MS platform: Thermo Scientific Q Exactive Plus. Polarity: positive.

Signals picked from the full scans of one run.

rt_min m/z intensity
9.61 707.921 5.0e5
9.62 466.608 1.6e6
9.62 473.619 1.1e6
9.63 480.955 6.3e5
9.63 475.280 5.1e5
9.65 560.837 3.5e6
9.65 552.324 2.0e6
9.66 753.471 1.9e6
9.66 744.958 6.0e5
9.66 517.670 5.0e5
9.67 712.374 4.2e6
9.67 88.076 2.0e6
9.67 554.327 2.0e6
9.67 545.814 8.0e5
9.67 695.348 6.4e5
9.69 492.634 2.1e6
9.69 486.959 2.1e6
9.69 481.283 1.5e6
9.69 407.244 1.1e6
9.69 738.447 9.9e5
9.69 402.238 7.3e5
9.70 488.294 1.2e6
9.70 682.328 7.5e5
9.70 388.160 5.6e5
9.70 476.943 4.7e5
9.71 495.631 7.1e5
9.73 505.974 4.0e6
9.73 343.192 5.6e5
9.74 582.850 2.8e6
9.74 775.484 1.6e6
9.74 574.337 1.4e6
9.75 760.461 7.1e5
9.77 507.310 2.1e6
9.77 501.634 2.0e6
9.77 576.340 1.8e6
9.77 495.959 1.4e6
9.77 567.827 6.6e5
9.78 502.969 1.3e6
9.78 510.306 7.3e5
9.78 504.630 5.3e5
9.79 190.086 1.7e6
9.79 130.065 6.9e5
9.81 756.400 4.1e6
9.81 797.497 1.1e6
9.81 739.374 5.4e5
9.82 429.257 1.1e6
9.83 604.863 2.6e6
9.83 516.309 2.3e6
9.83 521.985 2.1e6
9.83 510.634 1.8e6
9.83 596.350 1.6e6
9.83 726.354 6.9e5
9.83 782.474 5.5e5
9.85 517.645 1.4e6
9.85 432.186 8.7e5
9.85 524.981 5.9e5
9.85 506.293 5.3e5
9.85 511.969 4.7e5
9.86 535.325 3.9e6
9.86 598.353 1.8e6
9.86 589.840 5.9e5
9.87 819.510 1.1e6
9.87 365.205 9.1e5
9.87 409.231 4.9e5
9.90 536.660 2.2e6
9.90 530.985 2.1e6
9.90 525.309 1.8e6
9.90 834.373 6.9e5
9.91 800.426 3.6e6
9.91 626.876 2.1e6
9.91 470.228 1.4e6
9.91 532.320 1.3e6
9.91 618.363 1.2e6
9.91 429.605 1.1e6
9.91 539.657 5.7e5
9.91 423.929 5.2e5
9.93 550.000 3.7e6
9.93 841.523 9.1e5
9.93 526.644 4.8e5
9.94 451.270 1.2e6
9.94 293.196 7.1e5
9.94 452.312 5.8e5
9.94 770.380 5.8e5
9.95 620.366 1.6e6
9.95 611.853 5.5e5
9.97 545.660 2.1e6
9.97 551.336 2.0e6
9.97 539.985 1.6e6
9.98 546.995 1.4e6
9.98 554.332 5.9e5
9.99 657.403 4.2e6
9.99 444.280 3.7e6
9.99 564.676 3.0e6
9.99 648.890 1.4e6
9.99 387.217 1.2e6
9.99 438.605 1.0e6
9.99 476.212 9.0e5
9.99 863.536 8.6e5
9.99 640.376 7.8e5
9.99 432.929 6.4e5
9.99 423.759 6.0e5
9.99 428.266 5.3e5
9.99 541.319 5.1e5
9.99 428.016 4.9e5
9.99 424.010 4.9e5
9.99 378.704 4.7e5
10.02 431.244 2.8e6
10.02 844.453 2.4e6
10.02 422.730 1.4e6
10.02 414.217 1.1e6
10.03 566.011 2.0e6
10.03 560.336 1.9e6
10.03 642.380 1.5e6
10.03 554.661 1.5e6
10.03 569.008 5.1e5
10.03 633.866 5.1e5
10.05 579.351 3.2e6
10.05 180.102 2.6e6
10.05 561.671 1.5e6
10.05 473.283 1.4e6
10.05 439.273 1.1e6
10.05 439.022 1.0e6
10.05 434.766 1.0e6
10.05 435.016 9.8e5
10.05 443.279 7.8e5
10.05 443.530 6.9e5
10.05 550.319 5.1e5
10.05 555.995 5.0e5
10.05 447.786 4.8e5
10.06 470.228 1.9e6
10.06 452.043 1.0e6
10.06 451.792 9.2e5
10.06 885.549 5.8e5
10.06 447.535 5.7e5
10.06 814.406 5.2e5
10.07 384.295 2.9e6
10.07 679.416 2.6e6
10.07 367.269 1.7e6
10.07 453.280 1.3e6
10.07 670.903 9.9e5
10.07 447.605 8.6e5
10.07 662.390 6.1e5
10.07 441.929 5.2e5
10.09 580.687 1.5e6
10.09 575.011 1.5e6
10.09 569.337 1.2e6
10.10 462.798 3.0e6
10.10 463.049 2.2e6
10.10 907.563 5.7e5
10.10 463.551 5.7e5
10.11 605.378 3.4e6
10.11 599.702 3.4e6
10.11 594.027 2.5e6
10.11 450.280 1.5e6
10.11 409.231 1.5e6
10.11 450.029 1.3e6
10.11 445.772 1.3e6
10.11 454.285 1.1e6
10.11 454.536 1.1e6
10.11 458.542 1.0e6
10.11 664.392 1.0e6
10.11 446.023 9.7e5
10.11 458.793 9.2e5
10.11 448.940 6.9e5
10.11 400.717 5.9e5
10.13 444.743 2.6e6
10.13 888.479 1.3e6
10.13 576.346 1.2e6
10.13 436.230 1.2e6
10.13 293.186 4.7e5
10.14 601.037 3.9e6
10.14 701.429 1.8e6
10.14 595.363 1.4e6
10.14 692.916 8.1e5
10.15 467.955 1.6e6
10.15 589.686 1.4e6
10.15 584.011 1.2e6
10.15 495.296 1.1e6
10.15 462.280 1.1e6
10.15 520.238 1.0e6
10.15 333.181 9.5e5
10.15 456.604 8.0e5
10.15 447.273 5.9e5
10.15 398.275 5.6e5
10.15 452.312 5.2e5
10.15 684.402 4.9e5
10.17 473.805 3.8e6
10.17 474.056 3.5e6
10.17 620.053 2.8e6
10.17 614.378 2.7e6
10.17 608.702 2.0e6
10.17 461.035 2.0e6
10.17 461.286 1.9e6
10.17 456.778 1.8e6
10.17 465.292 1.7e6
10.17 469.799 1.6e6
10.17 457.029 1.5e6
10.17 469.548 1.5e6
10.17 465.543 1.5e6
10.17 591.021 1.3e6
